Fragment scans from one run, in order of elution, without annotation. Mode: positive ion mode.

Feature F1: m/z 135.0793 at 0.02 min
mz = [84.033,93.045,94.053,135.079]
intensity = [14,100,85,64]

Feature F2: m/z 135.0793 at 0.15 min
mz = [84.033,93.045,94.053,135.079]
intensity = [13,100,84,64]

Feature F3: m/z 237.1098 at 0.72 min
mz = [79.055,84.081,85.029,107.050,108.045,113.024,120.081,134.060,177.066,237.108]
intensity = [7,8,7,7,8,12,12,8,12,100]

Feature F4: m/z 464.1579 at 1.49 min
mz = [103.054,131.049,163.075]
intensity = [10,100,51]

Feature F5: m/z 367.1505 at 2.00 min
mz = [100.113,101.116,156.969,225.862,367.150]
intensity = [19,8,3,3,100]

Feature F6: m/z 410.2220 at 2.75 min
mz = [56.966,211.063,229.075,243.090,247.086,269.106,333.174,351.185,369.195,387.206]
intensity = [5,4,50,4,59,6,19,35,81,100]

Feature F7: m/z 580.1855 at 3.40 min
mz = [56.966,143.002,161.013,290.070,422.161,472.181,490.190,508.201,536.194,580.185]
intensity = [8,14,11,14,13,41,42,10,10,100]

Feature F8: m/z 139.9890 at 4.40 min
mz = [56.966,57.936,74.098,98.985,114.090,116.973]
intensity = [5,15,100,5,14,70]

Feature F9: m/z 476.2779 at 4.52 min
mz = [68.003,212.067,287.197,393.908,476.276]
intensity = [3,17,16,4,100]

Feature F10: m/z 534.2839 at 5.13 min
mz = [91.969,352.189,366.204,367.214,458.267,490.290,534.283]
intensity = [4,4,5,10,100,7,58]

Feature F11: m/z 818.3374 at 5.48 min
mz = [57.034,131.034,135.080,173.096,265.107,577.241,818.333]
intensity = [33,100,8,18,29,11,16]

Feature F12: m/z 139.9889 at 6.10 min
mz = [57.936,74.097,91.966,116.972]
intensity = [21,14,6,100]

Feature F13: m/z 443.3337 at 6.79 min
mz = [90.977,91.966,198.934,443.336]
intensity = [12,14,5,100]

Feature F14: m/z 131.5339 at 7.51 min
mz = [62.930,85.077,88.005,91.030,97.010,106.015,115.965,116.973,121.967]
intensity = [15,9,76,11,100,11,24,9,12]

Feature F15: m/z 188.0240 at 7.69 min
mz = [65.027,106.053,107.061,121.966,123.964,123.982,146.997,147.066,147.079,165.008]
intensity = [11,38,12,19,17,30,16,15,23,100]

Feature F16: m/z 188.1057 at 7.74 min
mz = [65.027,106.053,107.061,121.966,123.965,123.982,146.998,147.066,147.079,165.008]
intensity = [11,44,16,20,12,30,14,22,31,100]

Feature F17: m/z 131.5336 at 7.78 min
mz = [62.930,85.077,88.005,91.030,97.010,106.015,115.965,116.972,121.967]
intensity = [7,5,75,33,100,11,23,8,7]

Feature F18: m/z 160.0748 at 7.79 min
mz = [92.038,93.046,119.048,120.056,133.064,138.066,142.086,145.051,160.075]
intensity = [10,15,17,100,14,70,4,5,56]

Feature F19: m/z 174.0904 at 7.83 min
mz = [65.027,92.038,106.053,111.056,132.056,133.064,147.079,174.090]
intensity = [7,55,10,2,3,52,9,100]

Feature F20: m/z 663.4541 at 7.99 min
mz = [57.071,147.117,251.047,327.078,383.141,439.204,495.266,551.328,607.392,663.455]
intensity = [39,5,7,65,63,63,100,33,56,68]

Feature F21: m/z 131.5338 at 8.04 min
mz = [62.930,85.077,88.005,91.030,97.010,106.015,111.021,115.964,116.972,121.966]
intensity = [7,4,77,61,100,10,6,22,9,6]

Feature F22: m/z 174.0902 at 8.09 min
mz = [65.027,92.038,106.053,132.056,133.064,147.079,174.090]
intensity = [10,69,13,3,58,11,100]

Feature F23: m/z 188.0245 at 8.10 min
mz = [65.027,106.053,107.061,121.967,123.965,123.982,146.998,147.067,147.080,165.008]
intensity = [11,45,15,20,16,31,15,22,37,100]

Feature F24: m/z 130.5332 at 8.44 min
mz = [87.004,96.010,113.964]
intensity = [100,12,24]

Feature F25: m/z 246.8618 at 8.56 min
mz = [91.965,145.006,154.006,180.889,190.064,199.064,208.883,217.074,219.090,226.894]
intensity = [7,6,6,7,16,7,12,6,100,59]

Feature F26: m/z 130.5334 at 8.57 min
mz = [87.005,96.010,113.964,125.961]
intensity = [100,17,25,9]

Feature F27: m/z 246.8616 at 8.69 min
mz = [84.961,180.889,190.065,198.899,208.884,208.927,217.075,219.091,226.894]
intensity = [4,9,12,4,14,7,4,100,55]

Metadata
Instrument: Orbitrap
Study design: Potato tubers of several cultivars, mock-inoculated or inoculated with the fungus Colletotrichum coccodes, were profiled by untargeted LC-HRMS/MS. The study looks for constitutive and induced resistance-related metabolites linked to quantitative resistance to black dot.
Run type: pooled QC
MassIVE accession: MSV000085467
